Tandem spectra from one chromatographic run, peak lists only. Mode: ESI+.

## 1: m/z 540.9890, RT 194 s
{"masses": [89.0604,133.0863,144.0780,166.0943,177.1136,188.1045,196.0886,207.0527,210.1170,218.1002,221.1395,251.0819,277.0946,283.1750,375.2011,437.2345,479.2429,525.2899], "heights": [33,100,30,24,73,22,14,16,12,16,23,24,19,20,12,12,12,19]}

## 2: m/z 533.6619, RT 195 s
{"masses": [89.0596,102.0674,133.0869,144.0781,166.0938,174.0725,177.1136,178.1174,199.0938,221.1395,239.1496,251.0795,283.1760,331.1788,349.1859,479.2392,481.2543,525.2853], "heights": [41,7,100,8,7,7,61,10,10,22,12,9,14,7,8,8,8,9]}

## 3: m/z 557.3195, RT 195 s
{"masses": [89.0602,133.0872,144.0777,166.0916,177.1131,188.1046,207.0568,210.1188,221.1393,232.1301,251.0797,277.0987,555.3010,555.6350], "heights": [11,39,30,19,45,16,8,10,10,8,10,8,80,100]}

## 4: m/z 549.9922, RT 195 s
{"masses": [89.0600,133.0865,144.0788,166.0905,174.0735,175.0968,177.1133,188.1043,199.0959,221.1406,251.0823,283.1765,375.1963,393.2075,419.2258,437.2302,481.2610,525.2831], "heights": [32,100,29,35,18,12,96,38,16,29,13,16,13,15,9,14,10,12]}

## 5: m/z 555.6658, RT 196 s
{"masses": [89.0607,133.0868,144.0783,147.0398,166.0911,177.1129,188.1042,196.0868,210.1181,221.1395,232.1311,251.0785,277.0957,540.6248], "heights": [32,94,80,18,53,100,44,17,23,33,20,27,23,18]}

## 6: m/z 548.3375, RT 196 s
{"masses": [89.0605,133.0866,144.0782,166.0886,174.0739,177.1136,178.1154,188.1046,196.0903,210.1168,221.1393,243.1209,283.1750,375.1964,419.2241,437.2354,463.2443,525.2786], "heights": [20,100,23,15,13,75,8,16,8,9,30,11,14,8,8,8,8,10]}

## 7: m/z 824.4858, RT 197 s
{"masses": [89.0608,133.0869,144.0758,166.0910,175.0962,177.1124,188.1007,188.2144,221.1352,283.1714,309.1921,331.1724,622.0333,683.3702,727.4010,821.4591,821.9323,822.4894], "heights": [12,100,20,19,17,56,9,9,26,9,14,8,14,8,14,9,13,22]}

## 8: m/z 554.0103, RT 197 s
{"masses": [89.0604,102.0681,133.0873,144.0789,166.0905,177.1134,188.1047,199.0956,210.1190,221.1378,243.1209,277.0983,283.1743,349.1890,393.2090,437.2338,481.2596,525.2820], "heights": [26,8,100,12,14,83,17,9,9,18,8,10,11,9,10,13,12,10]}

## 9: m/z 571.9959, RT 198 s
{"masses": [89.0591,133.0866,144.0779,166.0923,177.1131,188.1027,199.0956,210.1183,221.1370,232.1323,251.0793,277.0951,569.9764,570.3110], "heights": [15,52,32,22,43,19,8,8,10,8,9,11,99,100]}

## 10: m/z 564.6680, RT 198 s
{"masses": [89.0610,131.0717,133.0866,134.0878,144.0790,166.0917,175.0982,177.1136,178.1156,188.1048,196.0874,199.0961,221.1395,243.1223,283.1761,393.2107,437.2321,525.2839], "heights": [23,7,100,8,28,17,7,78,8,16,9,9,25,7,16,8,8,9]}

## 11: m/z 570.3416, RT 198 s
{"masses": [89.0604,133.0875,144.0764,160.0459,166.0913,174.0759,177.1136,188.1064,210.1164,218.1012,221.1383,251.0817,254.1434,277.0959,283.1754,525.2897], "heights": [29,100,63,15,48,14,86,25,20,14,41,17,14,15,19,17]}

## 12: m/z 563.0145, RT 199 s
{"masses": [89.0598,102.0679,124.0820,131.0724,133.0869,134.0911,144.0781,166.0925,177.1131,188.1046,221.1402,239.1489,283.1757,287.1476,393.2097,419.2231,437.2375,481.2614], "heights": [23,11,9,12,100,10,15,13,80,13,28,8,19,8,10,8,8,7]}

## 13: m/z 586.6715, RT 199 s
{"masses": [89.0594,133.0865,144.0778,166.0906,177.1132,188.1049,210.1167,221.1396,232.1294,251.0808,558.0176,584.6511,584.9861], "heights": [14,49,32,29,46,23,16,13,9,9,9,89,100]}

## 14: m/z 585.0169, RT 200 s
{"masses": [89.0605,133.0873,144.0782,166.0901,177.1135,188.1045,210.1162,221.1394,232.1296,251.0811,283.1760,558.0168,569.3113], "heights": [17,100,70,60,91,49,20,30,20,16,18,16,15]}

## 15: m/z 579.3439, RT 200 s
{"masses": [89.0600,133.0867,144.0784,166.0911,175.0949,177.1132,188.1042,196.0859,199.0924,210.1174,221.1397,283.1737,287.1455,375.1965,393.2075,437.2336,479.2414,569.3120], "heights": [26,100,42,32,11,92,23,10,10,14,26,20,8,10,9,8,9,11]}

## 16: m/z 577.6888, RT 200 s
{"masses": [89.0604,133.0866,144.0771,166.0920,174.0732,175.0961,177.1128,188.1055,196.0859,199.0943,221.1398,232.1291,283.1747,375.1981,393.2049,437.2304,481.2616,569.3119], "heights": [27,100,19,25,14,8,89,17,11,9,26,8,17,8,9,11,8,9]}

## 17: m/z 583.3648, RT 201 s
{"masses": [89.0606,133.0867,144.0774,146.0970,166.0911,175.0972,177.1132,182.0590,188.1043,210.1175,221.1393,251.0802,277.0962,283.1735,287.1458,331.1766,481.2628,558.0140], "heights": [21,100,25,12,28,12,82,13,23,11,31,15,14,16,12,11,10,19]}

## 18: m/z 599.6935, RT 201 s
{"masses": [89.0610,133.0866,144.0772,166.0910,177.1138,188.1042,210.1176,221.1382,232.1295,265.1666,283.1735,331.1697], "heights": [18,86,44,44,100,72,37,35,22,13,33,14]}

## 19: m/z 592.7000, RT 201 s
{"masses": [89.0606,131.0675,133.0867,144.0783,166.0915,174.0733,177.1135,178.1168,188.1021,196.0868,199.0954,210.1168,221.1384,232.1303,283.1741,287.1475,481.2595,569.3112], "heights": [20,9,100,42,37,14,100,12,28,12,16,18,31,11,16,12,12,15]}

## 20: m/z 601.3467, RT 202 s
{"masses": [89.0614,133.0867,144.0778,147.0408,166.0923,177.1127,188.1022,210.1177,221.1386,232.1285,277.1008,283.1725,599.3267,599.6633], "heights": [24,100,56,12,54,71,43,29,31,12,14,14,99,91]}

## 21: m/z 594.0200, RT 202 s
{"masses": [89.0588,133.0866,144.0776,166.0909,174.0761,175.0989,177.1128,188.1044,196.0855,199.0920,210.1183,221.1379,283.1770,347.1667,393.2054,481.2557,525.2891,569.3107], "heights": [14,100,13,11,8,7,67,22,6,7,7,18,18,6,11,7,6,9]}

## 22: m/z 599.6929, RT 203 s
{"masses": [89.0605,102.0689,133.0861,144.0774,166.0901,177.1131,178.1166,188.1041,210.1176,221.1397,232.1319,254.1450,283.1746,331.1679,375.1945,437.2386,569.3112,595.3313], "heights": [29,17,100,51,42,92,12,44,25,31,16,12,13,12,12,15,14,11]}

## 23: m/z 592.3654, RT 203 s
{"masses": [87.0450,89.0604,102.0665,124.0809,133.0864,166.0927,177.1133,178.1159,188.1050,221.1386,239.1492,283.1718,331.1682,349.1809,393.2063,437.2347,525.2891,569.3184], "heights": [10,25,7,8,100,7,58,7,7,17,7,13,6,5,5,6,5,7]}

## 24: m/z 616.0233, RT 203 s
{"masses": [89.0594,133.0865,144.0774,166.0914,177.1136,188.1058,210.1187,221.1372,232.1288,254.1414,283.1752,614.0019,614.3358], "heights": [20,74,51,42,68,52,22,19,17,17,16,100,89]}

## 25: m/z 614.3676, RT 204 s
{"masses": [89.0598,133.0862,144.0784,166.0916,175.0947,177.1129,188.1054,210.1169,221.1404,232.1289,283.1736,481.2589], "heights": [28,100,54,56,11,92,42,25,32,25,18,13]}

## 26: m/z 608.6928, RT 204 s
{"masses": [89.0603,102.0688,133.0857,144.0785,166.0922,175.0986,177.1133,188.1037,199.0961,210.1171,221.1382,239.1478,283.1726,287.1470,393.2064,435.2254,481.2577,569.3159], "heights": [17,10,100,24,27,10,92,22,10,17,36,9,24,9,8,8,9,12]}

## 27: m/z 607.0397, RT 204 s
{"masses": [89.0600,102.0681,133.0866,144.0782,166.0918,177.1125,178.1182,188.1063,196.0874,199.0977,221.1389,239.1532,265.1654,283.1770,331.1738,375.1959,391.1942,435.2101], "heights": [22,8,88,28,18,100,12,23,8,12,29,12,9,28,10,9,9,8]}

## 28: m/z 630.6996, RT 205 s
{"masses": [89.0608,133.0873,144.0783,166.0924,177.1154,178.1142,188.1019,210.1190,221.1360,232.1285,276.1542,331.1694,435.2156,614.3356,628.6760,629.0125], "heights": [20,100,38,51,83,18,69,38,29,15,16,21,18,15,57,88]}

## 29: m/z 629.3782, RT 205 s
{"masses": [89.0608,133.0863,144.0775,166.0898,175.0951,177.1125,188.1040,210.1188,221.1386,232.1306,283.1751,569.3148,595.3237,613.3389], "heights": [25,100,53,52,15,87,57,31,32,36,25,14,19,16]}

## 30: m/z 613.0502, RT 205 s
{"masses": [87.0444,89.0606,102.0682,117.0910,124.0801,133.0870,134.0909,144.0775,177.1129,221.1396,239.1515,283.1738,349.1804,393.2040,437.2317,481.2610,525.2881,551.3021], "heights": [10,29,8,7,17,100,9,11,54,23,6,12,6,10,10,7,12,6]}

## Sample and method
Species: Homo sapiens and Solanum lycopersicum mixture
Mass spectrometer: maXis
This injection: serum percent: 50; material: mixture of human serum (NIST SRM 1950), human fecal extracts and tomato seedling extract; extract: 70/30 methanol/water, SPE Oasis HLB
Title: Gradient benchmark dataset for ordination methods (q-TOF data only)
